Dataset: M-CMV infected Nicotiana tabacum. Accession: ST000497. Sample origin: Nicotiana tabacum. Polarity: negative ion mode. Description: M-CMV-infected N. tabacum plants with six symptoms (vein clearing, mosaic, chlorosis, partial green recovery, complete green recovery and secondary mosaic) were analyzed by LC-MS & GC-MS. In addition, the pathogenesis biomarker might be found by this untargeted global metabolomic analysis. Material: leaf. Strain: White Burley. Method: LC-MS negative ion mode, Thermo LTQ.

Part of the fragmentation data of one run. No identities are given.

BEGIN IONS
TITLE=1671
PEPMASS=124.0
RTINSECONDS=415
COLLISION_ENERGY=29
59.9 4
61.2 13
61.9 100
79.6 69
80.9 3
96.9 4
104.7 14
105.6 3
123.9 59
END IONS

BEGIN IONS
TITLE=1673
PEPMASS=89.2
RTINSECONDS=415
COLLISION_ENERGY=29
61.0 100
END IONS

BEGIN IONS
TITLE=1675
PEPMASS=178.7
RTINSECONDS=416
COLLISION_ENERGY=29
134.2 12
134.9 100
142.9 3
150.1 4
161.0 10
178.8 5
END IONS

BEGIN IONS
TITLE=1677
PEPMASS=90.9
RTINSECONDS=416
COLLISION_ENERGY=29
70.9 1
72.0 1
90.7 100
END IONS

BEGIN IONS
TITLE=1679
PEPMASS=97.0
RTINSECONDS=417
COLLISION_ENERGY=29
52.7 3
96.6 100
END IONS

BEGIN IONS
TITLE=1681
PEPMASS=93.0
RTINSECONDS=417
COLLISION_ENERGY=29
91.8 8
92.9 100
END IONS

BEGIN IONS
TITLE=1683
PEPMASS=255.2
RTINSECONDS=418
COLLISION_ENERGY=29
96.7 2
111.9 2
151.1 4
183.1 1
192.1 6
193.3 3
211.2 13
212.1 4
222.9 8
227.2 3
234.6 7
235.4 4
236.8 16
237.4 11
241.2 6
245.1 5
255.3 100
END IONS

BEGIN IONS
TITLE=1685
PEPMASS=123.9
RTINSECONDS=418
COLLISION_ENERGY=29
59.6 3
61.7 100
79.6 63
103.8 2
105.0 5
123.8 45
END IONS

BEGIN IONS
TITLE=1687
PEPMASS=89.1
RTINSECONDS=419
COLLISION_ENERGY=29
88.0 9
88.8 100
END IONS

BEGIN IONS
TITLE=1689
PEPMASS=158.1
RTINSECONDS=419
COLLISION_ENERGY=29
96.9 1
111.0 1
111.8 2
112.9 2
113.8 1
126.9 1
138.9 2
158.1 100
END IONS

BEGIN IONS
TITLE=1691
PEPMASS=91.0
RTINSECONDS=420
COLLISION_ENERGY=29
71.0 1
90.8 100
END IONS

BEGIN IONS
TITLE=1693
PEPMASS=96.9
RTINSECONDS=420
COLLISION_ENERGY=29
52.7 4
96.9 100
END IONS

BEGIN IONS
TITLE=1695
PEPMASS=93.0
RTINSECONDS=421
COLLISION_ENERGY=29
73.0 1
92.8 100
END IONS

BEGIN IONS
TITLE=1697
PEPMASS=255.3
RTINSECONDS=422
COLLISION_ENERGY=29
130.9 2
144.0 1
154.0 3
176.9 1
183.2 2
192.9 7
209.0 3
210.6 22
211.3 6
213.0 1
223.4 2
226.0 6
226.9 4
230.9 2
232.4 8
234.0 3
236.0 2
237.1 23
238.2 10
241.1 4
242.9 3
245.9 8
255.2 100
END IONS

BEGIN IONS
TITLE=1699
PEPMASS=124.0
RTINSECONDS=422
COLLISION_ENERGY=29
59.7 2
61.6 100
77.8 3
79.1 10
79.7 55
93.0 5
103.8 3
104.8 11
123.9 43
END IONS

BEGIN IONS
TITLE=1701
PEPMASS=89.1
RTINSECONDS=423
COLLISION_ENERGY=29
87.7 5
88.7 100
END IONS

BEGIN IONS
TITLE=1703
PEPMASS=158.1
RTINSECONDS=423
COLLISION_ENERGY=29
111.7 5
112.9 2
114.9 1
138.9 1
141.0 1
158.1 100
END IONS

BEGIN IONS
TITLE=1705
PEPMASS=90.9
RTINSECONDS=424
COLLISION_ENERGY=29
72.0 1
72.9 1
90.8 100
END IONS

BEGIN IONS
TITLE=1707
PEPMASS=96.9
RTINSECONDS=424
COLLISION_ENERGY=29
52.7 4
96.8 100
END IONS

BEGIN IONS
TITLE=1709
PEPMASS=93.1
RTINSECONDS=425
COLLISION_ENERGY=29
72.9 1
92.8 100
END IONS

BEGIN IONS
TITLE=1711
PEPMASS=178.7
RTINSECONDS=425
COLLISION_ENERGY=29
134.7 100
142.9 2
160.8 4
179.1 4
END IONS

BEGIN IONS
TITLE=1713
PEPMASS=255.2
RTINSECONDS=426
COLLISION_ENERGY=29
122.9 11
127.1 3
166.4 4
195.3 9
208.2 9
209.0 5
211.1 10
212.3 6
225.1 3
226.8 31
229.0 5
233.0 5
234.6 13
237.2 27
237.9 11
239.1 5
241.0 4
243.0 15
246.7 6
255.1 100
END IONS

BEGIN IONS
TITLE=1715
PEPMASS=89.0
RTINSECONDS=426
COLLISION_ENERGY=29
75.0 1
88.8 100
END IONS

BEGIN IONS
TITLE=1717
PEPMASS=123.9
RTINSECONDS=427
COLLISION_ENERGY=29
59.8 5
61.7 100
79.0 23
79.8 46
91.9 3
92.8 3
104.1 6
105.1 10
106.0 4
107.8 2
123.9 60
END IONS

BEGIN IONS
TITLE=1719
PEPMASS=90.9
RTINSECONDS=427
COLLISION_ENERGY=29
71.0 1
72.0 1
90.8 100
END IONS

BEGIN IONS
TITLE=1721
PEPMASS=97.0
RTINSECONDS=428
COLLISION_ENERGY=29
52.7 4
96.7 100
END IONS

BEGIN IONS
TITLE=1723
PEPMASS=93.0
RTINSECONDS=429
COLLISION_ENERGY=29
59.0 1
92.7 100
END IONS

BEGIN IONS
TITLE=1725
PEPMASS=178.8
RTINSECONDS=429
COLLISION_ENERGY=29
134.2 8
134.9 100
160.9 8
179.0 4
END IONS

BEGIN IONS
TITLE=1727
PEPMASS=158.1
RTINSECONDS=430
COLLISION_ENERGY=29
96.7 1
111.0 1
111.8 5
112.8 3
115.0 1
138.9 1
158.0 100
END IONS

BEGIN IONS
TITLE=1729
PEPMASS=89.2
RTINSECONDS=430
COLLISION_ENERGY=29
70.9 100
END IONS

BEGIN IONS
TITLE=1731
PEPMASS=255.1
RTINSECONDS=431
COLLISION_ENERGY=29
89.0 1
180.9 3
189.9 4
209.1 8
224.2 3
233.1 6
234.3 4
237.1 8
238.1 6
240.8 2
244.9 6
255.2 100
END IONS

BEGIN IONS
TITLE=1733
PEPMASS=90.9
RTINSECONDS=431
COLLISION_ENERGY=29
90.0 5
90.8 100
END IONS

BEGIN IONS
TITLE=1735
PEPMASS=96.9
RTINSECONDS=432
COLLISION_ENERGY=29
52.6 3
96.8 100
END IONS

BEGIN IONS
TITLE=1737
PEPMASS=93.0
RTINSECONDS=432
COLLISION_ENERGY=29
73.9 1
92.8 100
END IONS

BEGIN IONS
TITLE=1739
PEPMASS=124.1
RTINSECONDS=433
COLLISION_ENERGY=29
61.8 100
79.2 25
79.9 44
104.2 2
105.1 7
123.9 55
END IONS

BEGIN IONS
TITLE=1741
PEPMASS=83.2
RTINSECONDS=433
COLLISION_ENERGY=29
82.7 100
END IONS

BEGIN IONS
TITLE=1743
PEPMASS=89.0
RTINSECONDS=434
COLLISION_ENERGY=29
88.0 7
88.8 100
END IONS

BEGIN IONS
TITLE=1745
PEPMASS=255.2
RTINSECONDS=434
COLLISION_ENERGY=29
183.2 2
184.1 3
193.0 6
194.0 7
195.1 3
199.1 4
211.1 7
213.0 1
216.8 3
219.1 3
224.3 3
231.1 5
237.2 40
238.0 2
241.0 5
241.9 7
246.4 6
255.2 100
END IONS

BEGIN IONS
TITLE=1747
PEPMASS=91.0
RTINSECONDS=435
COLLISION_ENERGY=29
72.0 1
90.7 100
END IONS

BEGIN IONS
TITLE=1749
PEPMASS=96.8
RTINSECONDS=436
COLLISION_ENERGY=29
52.7 3
96.7 100
END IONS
